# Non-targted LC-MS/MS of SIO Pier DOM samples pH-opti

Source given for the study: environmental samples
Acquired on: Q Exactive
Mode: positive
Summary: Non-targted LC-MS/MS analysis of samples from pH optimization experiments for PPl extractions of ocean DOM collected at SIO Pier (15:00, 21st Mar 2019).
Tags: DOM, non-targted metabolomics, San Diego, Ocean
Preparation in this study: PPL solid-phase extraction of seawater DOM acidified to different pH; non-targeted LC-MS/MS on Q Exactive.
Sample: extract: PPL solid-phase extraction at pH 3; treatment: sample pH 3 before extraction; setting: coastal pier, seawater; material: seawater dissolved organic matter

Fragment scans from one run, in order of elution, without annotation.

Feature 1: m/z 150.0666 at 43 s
peak_list = [(87.0440, 695), (88.0473, 1000), (150.0663, 496)]

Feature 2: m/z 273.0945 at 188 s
peak_list = [(93.0701, 24), (121.1016, 22), (135.0804, 25), (163.0752, 37), (165.0915, 22), (167.0706, 34), (177.0551, 22), (181.0854, 23), (191.0706, 44), (191.1066, 35), (209.0796, 37), (215.0891, 21), (219.1018, 20), (227.0913, 23), (237.0752, 28), (237.1128, 32), (255.0819, 40), (273.0948, 1000)]

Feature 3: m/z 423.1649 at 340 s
peak_list = [(253.1227, 425), (271.1327, 426), (299.1275, 444), (313.1432, 639), (313.1800, 437), (323.1644, 502), (327.1221, 417), (341.1376, 610), (341.1750, 727), (345.1332, 428), (359.1485, 893), (359.1864, 592), (369.1720, 415), (377.1589, 588), (387.1383, 827), (387.1865, 688), (405.1488, 1000), (405.1945, 513)]

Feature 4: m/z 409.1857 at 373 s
peak_list = [(93.0699, 360), (107.0853, 345), (133.1012, 419), (159.1152, 476), (179.1301, 483), (285.1482, 517), (299.1636, 497), (313.1431, 354), (327.1584, 703), (331.1539, 537), (345.1326, 343), (345.1700, 935), (355.1536, 340), (363.1811, 400), (373.1627, 734), (391.1748, 1000), (391.2209, 763), (409.1875, 648)]

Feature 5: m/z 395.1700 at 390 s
peak_list = [(107.0854, 435), (171.1166, 403), (257.1171, 423), (271.1327, 510), (279.2426, 555), (285.1479, 594), (297.2533, 492), (299.1274, 449), (303.1592, 450), (313.1431, 548), (317.1385, 453), (331.1537, 949), (331.1910, 410), (349.1646, 593), (359.1480, 603), (359.1858, 462), (377.1568, 1000), (395.1648, 844)]

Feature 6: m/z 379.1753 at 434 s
peak_list = [(107.0853, 353), (145.1011, 318), (159.1169, 334), (255.1387, 392), (259.1335, 330), (269.1543, 404), (287.1650, 373), (297.1496, 375), (297.1856, 317), (301.1441, 392), (315.1595, 722), (315.1960, 371), (333.1703, 452), (343.1539, 514), (343.1916, 444), (361.1645, 807), (361.2025, 402), (379.1697, 1000)]

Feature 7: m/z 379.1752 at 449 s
peak_list = [(81.0699, 482), (107.0856, 527), (119.0854, 562), (157.1011, 460), (213.1271, 453), (255.1386, 476), (269.1543, 615), (283.1697, 570), (287.1645, 604), (297.1490, 526), (301.1438, 524), (315.1597, 790), (315.1963, 597), (333.1703, 603), (343.1541, 524), (343.1917, 684), (361.1648, 1000), (361.2021, 773)]

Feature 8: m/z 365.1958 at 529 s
peak_list = [(81.0700, 396), (93.0699, 369), (95.0853, 464), (107.0853, 421), (109.1009, 367), (119.0855, 509), (121.1011, 410), (123.0807, 327), (133.1008, 387), (159.1169, 405), (175.1124, 325), (287.1654, 504), (301.1801, 563), (305.1753, 371), (319.1908, 394), (329.1749, 461), (347.1866, 583), (365.1988, 1000)]

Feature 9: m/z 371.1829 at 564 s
peak_list = [(81.0699, 86), (93.0698, 78), (95.0854, 110), (107.0854, 84), (109.0647, 111), (109.1011, 96), (119.0855, 94), (121.1010, 103), (123.1166, 83), (131.0856, 100), (133.1012, 84), (145.1010, 96), (147.1165, 79), (149.0960, 78), (159.1169, 96), (330.1750, 103), (353.2112, 95), (371.1793, 1000)]
